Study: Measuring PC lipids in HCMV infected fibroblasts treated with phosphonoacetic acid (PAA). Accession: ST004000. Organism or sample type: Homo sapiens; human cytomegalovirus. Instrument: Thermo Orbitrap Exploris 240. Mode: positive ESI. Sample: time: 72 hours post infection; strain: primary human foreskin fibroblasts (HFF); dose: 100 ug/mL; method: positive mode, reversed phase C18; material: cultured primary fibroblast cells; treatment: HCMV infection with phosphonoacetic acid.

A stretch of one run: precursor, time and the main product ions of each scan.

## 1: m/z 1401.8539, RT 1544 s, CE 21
156.093   77.7
308.335   94.8
469.040   79.2
470.140   78.5
529.801   77.2
810.025   100.0
1064.478   94.8

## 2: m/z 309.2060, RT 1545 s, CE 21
61.093   43.7
65.908   42.5
165.091   41.5
201.071   52.1
309.205   100.0

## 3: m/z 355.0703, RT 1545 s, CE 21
103.071   8.9
202.065   14.2
203.085   51.3
255.136   9.4
285.010   22.7
290.875   9.1
343.895   8.8
355.070   100.0

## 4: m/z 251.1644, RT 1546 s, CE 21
50.985   25.3
98.021   21.5
99.135   19.2
144.055   26.3
251.163   100.0

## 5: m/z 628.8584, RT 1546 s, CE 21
97.912   16.9
107.109   18.8
158.964   17.2
203.085   100.0
329.713   17.9

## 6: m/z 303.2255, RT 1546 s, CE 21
50.668   56.7
76.790   55.9
81.607   68.3
102.128   100.0
111.646   53.6
204.617   66.3
219.890   54.2
289.127   59.2

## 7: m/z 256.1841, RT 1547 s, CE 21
194.009   11.9
203.086   8.0
256.184   100.0

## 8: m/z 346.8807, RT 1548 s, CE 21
50.228   64.4
54.453   62.5
54.771   78.6
58.586   58.5
80.948   100.0
147.490   53.9
346.882   56.4

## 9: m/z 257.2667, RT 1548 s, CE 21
141.064   6.2
195.012   6.1
203.085   39.4
257.267   100.0

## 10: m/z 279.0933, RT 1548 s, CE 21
53.000   11.3
57.070   14.2
107.855   12.9
149.023   100.0
161.046   12.5
167.034   33.2
251.070   13.3
279.093   84.4

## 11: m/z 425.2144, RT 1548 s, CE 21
158.964   100.0
207.221   20.9
378.760   29.2
425.214   81.8

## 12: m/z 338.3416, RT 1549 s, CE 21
102.057   14.0
242.783   17.0
282.230   16.0
338.341   100.0

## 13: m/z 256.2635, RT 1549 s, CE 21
65.061   1.3
69.017   1.1
130.972   1.1
177.124   1.1
194.009   8.6
203.086   7.0
234.229   1.1
256.263   100.0

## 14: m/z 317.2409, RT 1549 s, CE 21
55.047   33.1
70.025   31.2
102.128   100.0
124.081   31.0
139.067   33.1
170.967   32.2
180.789   34.7
198.847   30.4
287.200   34.7
303.893   32.0

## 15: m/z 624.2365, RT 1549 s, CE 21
149.045   23.4
203.085   100.0
208.904   19.6
221.083   18.3
295.103   32.9
369.123   27.8
543.928   18.7
624.237   38.1

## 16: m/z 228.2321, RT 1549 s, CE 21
84.864   5.8
228.232   100.0

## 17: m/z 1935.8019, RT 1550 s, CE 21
153.437   17.0
203.086   100.0
219.396   23.0
229.092   16.2
523.732   15.7
695.740   16.0
938.635   16.9
1380.697   15.7
1489.286   14.5
1690.089   17.7

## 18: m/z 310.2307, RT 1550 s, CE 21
125.107   23.1
207.186   44.1
217.184   15.5
310.232   100.0

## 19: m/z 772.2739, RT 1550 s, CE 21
93.963   74.5
96.861   65.9
101.989   67.1
158.881   64.6
239.805   73.7
262.122   66.0
369.124   100.0
646.773   83.3
747.375   75.5
772.281   86.6

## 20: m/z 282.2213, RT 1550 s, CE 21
90.977   24.0
196.920   13.7
203.085   97.6
282.222   100.0

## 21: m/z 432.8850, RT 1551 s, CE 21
52.699   79.6
58.375   100.0
58.736   93.7
70.030   84.6
98.984   76.6
107.388   85.1
120.376   96.4
122.492   74.3
177.393   74.8
384.501   85.4

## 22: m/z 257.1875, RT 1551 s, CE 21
58.022   11.5
87.937   12.0
148.055   12.9
148.093   13.7
170.173   12.0
257.188   100.0

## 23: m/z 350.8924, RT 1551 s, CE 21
72.892   87.3
76.969   79.8
81.100   85.9
255.255   100.0

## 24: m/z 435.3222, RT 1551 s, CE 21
106.123   18.4
199.791   16.8
203.086   100.0
215.999   16.2

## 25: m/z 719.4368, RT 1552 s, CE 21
104.044   96.7
104.105   89.5
134.079   87.0
210.076   97.1
333.157   87.5
433.989   85.3
609.605   100.0

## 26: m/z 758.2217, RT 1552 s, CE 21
221.084   8.2
239.096   7.5
281.052   14.1
299.062   37.5
355.069   18.0
359.029   17.8
415.036   10.4
429.089   13.0
503.106   8.2
758.222   100.0

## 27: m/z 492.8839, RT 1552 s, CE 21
54.895   14.1
88.086   13.5
102.128   63.7
105.011   13.8
128.887   13.1
129.885   12.7
158.964   39.6
203.085   100.0
313.097   13.5
492.882   28.7

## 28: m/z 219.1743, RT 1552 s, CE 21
68.977   5.0
104.010   4.7
116.056   4.8
202.078   32.3
203.083   4.4
217.141   4.6
219.174   100.0

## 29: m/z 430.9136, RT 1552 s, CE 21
86.084   41.7
98.984   40.2
158.964   100.0
209.033   37.4
307.099   34.5
312.110   32.1

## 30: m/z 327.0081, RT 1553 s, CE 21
142.863   20.2
202.078   100.0
203.086   20.1
297.909   19.5
319.694   20.3
